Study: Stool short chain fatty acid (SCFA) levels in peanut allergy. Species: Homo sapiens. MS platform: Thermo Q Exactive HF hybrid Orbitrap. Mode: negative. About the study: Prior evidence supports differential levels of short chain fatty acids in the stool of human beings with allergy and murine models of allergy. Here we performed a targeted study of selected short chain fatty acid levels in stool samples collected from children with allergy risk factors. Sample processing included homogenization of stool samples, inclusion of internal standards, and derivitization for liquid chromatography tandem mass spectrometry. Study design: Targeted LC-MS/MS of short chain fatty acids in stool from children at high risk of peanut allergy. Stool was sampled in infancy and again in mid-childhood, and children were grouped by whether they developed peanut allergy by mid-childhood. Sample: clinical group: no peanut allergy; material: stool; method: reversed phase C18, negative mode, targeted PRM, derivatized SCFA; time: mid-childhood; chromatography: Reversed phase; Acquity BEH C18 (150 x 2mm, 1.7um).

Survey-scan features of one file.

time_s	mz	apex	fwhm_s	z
559	160.9753	1.4e4	12	-
559	338.0298	1.1e4	2	-
559	232.9982	7.3e3	3	-
559	322.9046	6.2e3	4	-
559	247.9624	5.7e3	2	-
559	381.0271	1.6e4	3	-
559	473.1798	1.2e4	3	-
559	429.8602	8.8e3	11	-
559	154.8977	7.8e3	5	-
559	370.9982	7.3e3	2	-
559	209.9192	7.3e3	2	-
559	336.0008	6.3e3	1	-
559	316.0304	6.3e3	2	-
559	318.0286	5.8e3	2	-
559	222.9836	5.4e3	4	-
559	360.9694	5.2e3	2	-
559	368.8901	3.1e4	13	-
559	334.9929	2.8e4	3	-
559	180.9230	1.2e4	11	-
559	385.9394	1.2e4	5	-
559	163.9406	9.8e3	11	-
559	282.9538	8.6e3	10	-
559	174.9258	8.6e3	10	-
559	307.8564	8.5e3	10	-
559	214.0184	8.1e3	5	-
559	228.9941	8.1e3	10	-
559	318.8753	7.3e3	10	-
559	354.0404	7.3e3	3	-
559	339.9089	6.8e3	5	-
559	274.8860	6.8e3	10	-
559	244.9398	6.5e3	10	-
559	216.8535	5.3e3	2	-
559	168.9196	5.3e3	7	-
559	317.8926	5.2e3	7	-
560	308.1256	1.1e4	4	-
560	188.9327	9.7e3	11	-
560	411.8942	9.4e3	10	-
560	240.9110	8.2e3	10	-
560	473.2159	7.3e3	1	-
560	430.8618	7.1e3	10	-
560	375.8784	1.9e4	11	-
560	226.1529	1.2e4	4	-
560	266.9242	1.0e4	11	-
560	201.1129	8.3e3	10	-
560	354.9578	7.5e3	9	-
560	267.8482	7.0e3	9	-
560	204.9366	6.5e3	2	-
560	392.8703	6.4e3	10	-
560	172.9819	6.2e3	11	-
560	298.8877	5.3e3	2	-
560	396.8916	2.2e4	12	-
560	294.9854	1.1e4	10	-
560	369.9060	1.1e4	10	-
560	321.9429	5.6e3	9	-
561	301.9185	1.6e4	11	-
561	233.9468	1.1e4	11	-
561	160.8919	6.8e3	3	-
561	273.1711	6.8e3	2	-
561	312.1725	6.2e3	9	-
561	444.8917	6.1e3	8	-
561	214.8919	5.6e3	4	-
561	262.9120	3.4e4	14	-
561	261.8512	2.3e4	12	-
561	174.8866	1.6e4	13	-
561	399.9204	1.1e4	11	-
561	463.8966	8.6e3	6	-
561	472.2208	7.1e3	2	-
561	199.8990	6.8e3	2	-
561	404.8439	6.2e3	4	-
561	309.8704	5.4e3	3	-
561	275.9063	5.4e3	2	-
561	210.9369	5.3e3	9	-
561	334.8810	5.2e3	7	-
561	397.2059	2.4e4	4	-
561	230.8870	7.4e3	9	-
561	228.9602	7.0e3	10	-
561	358.8615	5.4e3	6	-
561	248.8871	5.4e3	3	-
561	352.8725	5.3e3	4	-
561	263.8896	5.0e3	7	-
561	426.1176	8.2e3	2	-
561	336.8564	6.2e3	7	-
561	489.8302	5.7e3	4	-
562	255.9510	1.4e4	11	-
562	324.8826	1.1e4	10	-
562	325.8626	8.2e3	10	-
562	342.9480	7.5e3	9	-
562	324.8592	6.2e3	9	-
562	214.9484	5.8e3	5	-
562	160.9347	2.1e4	11	-
562	215.9300	1.8e4	3	-
562	282.9368	1.5e4	12	-
562	207.8365	1.2e4	10	-
562	339.9109	6.6e3	6	-
562	325.9068	6.0e3	9	-
562	191.9300	5.4e3	9	-
562	190.8880	5.2e3	8	-
562	217.9280	2.0e4	3	-
562	402.1868	2.0e4	2	1
562	330.8996	1.8e4	12	-
562	217.8653	1.5e4	10	-
562	469.2271	8.9e3	3	-
562	341.2075	8.7e3	5	-
562	288.9369	7.8e3	10	-
562	193.9318	6.4e3	10	-
562	202.9606	5.7e3	8	-
563	215.0097	2.9e4	2	-
563	321.1572	2.0e4	3	-
563	365.1409	1.6e4	11	-
563	329.8388	1.3e4	11	-
563	377.8444	6.1e3	9	-
563	256.9373	6.0e3	6	-
563	327.8974	5.6e3	8	-
563	232.9319	1.4e4	11	-
563	462.8796	7.5e3	9	-
563	458.8624	7.4e3	10	-
563	294.1101	6.2e3	2	-
563	323.9008	5.5e3	6	-
563	163.8967	3.4e4	11	-
563	247.9238	1.4e4	11	-
563	208.0613	1.3e4	11	-
563	307.8909	1.3e4	11	-
563	332.0774	1.1e4	3	-
563	201.9058	1.1e4	11	-
563	369.8613	9.9e3	11	-
563	322.9047	8.0e3	6	-
563	199.8984	7.6e3	6	-
563	327.1806	7.5e3	11	-
563	413.1225	7.4e3	2	-
563	235.9885	5.1e3	6	-
563	388.8793	5.0e3	4	-
563	215.8683	2.5e4	12	-
563	437.8489	1.1e4	11	-
563	252.9968	1.0e4	11	-
563	273.9187	8.9e3	10	-
563	477.0113	6.0e3	2	-
563	467.0553	5.1e3	1	-
564	265.9109	6.7e3	10	-
564	476.0030	5.4e3	2	-
564	237.9076	5.0e3	3	-
564	334.1415	9.1e3	4	-
564	269.9065	6.0e3	9	-
564	369.0539	2.3e4	3	-
564	445.0734	2.2e4	3	-
564	205.8394	1.4e4	10	-
564	187.9413	1.1e4	11	-
564	268.8688	7.5e3	10	-
564	261.8926	7.3e3	8	-
564	226.9007	5.3e3	4	-
564	166.9547	5.3e3	8	-
564	247.9625	5.1e3	4	-
565	293.8852	1.1e4	11	-
565	265.8512	8.3e3	10	-
565	320.9041	7.8e3	9	-
565	222.8858	6.1e3	6	-
565	271.9249	5.8e3	7	-
565	197.9398	9.6e3	10	-
565	407.8728	7.6e3	10	-
565	438.8745	7.3e3	9	-
565	204.9366	6.0e3	2	-
565	298.8877	5.6e3	4	-
565	366.9312	5.3e3	8	-
565	240.9288	2.7e4	13	-
565	361.8728	1.8e4	11	-
565	189.9207	1.4e4	12	-
565	350.9242	9.9e3	11	-
565	356.8312	8.8e3	9	-
565	185.0814	6.6e3	9	-
565	411.8554	5.4e3	2	-
566	421.8842	3.4e4	14	-
566	237.9246	6.5e3	9	-
566	370.1050	7.8e3	3	-
566	344.9795	7.0e3	9	-
566	159.9384	6.4e3	7	-
566	314.8744	1.6e4	12	-
566	165.8937	1.3e4	11	-
566	309.8568	1.1e4	10	-
566	323.9096	8.4e3	11	-
566	424.8189	7.4e3	10	-
566	350.8588	6.6e3	8	-
566	261.0995	6.4e3	2	-
566	323.9387	5.7e3	5	-
566	166.0139	5.5e3	2	-
566	156.8946	5.4e3	5	-
566	485.0604	5.1e3	2	-
567	349.9379	3.6e4	11	-
567	463.0784	2.9e4	3	1
567	363.0954	1.2e4	3	-
567	235.9917	1.2e4	11	-
567	277.9145	1.1e4	11	-
567	181.0161	1.1e4	5	-
567	417.9257	8.7e3	9	-
567	165.0186	7.2e3	9	-
567	333.8954	5.7e3	9	-
567	249.9050	5.3e3	6	-
567	243.0119	5.2e3	9	-
567	207.9849	5.1e3	7	-
567	459.1279	3.3e4	4	1
567	208.9314	1.8e4	12	-
567	324.1761	9.2e3	3	-
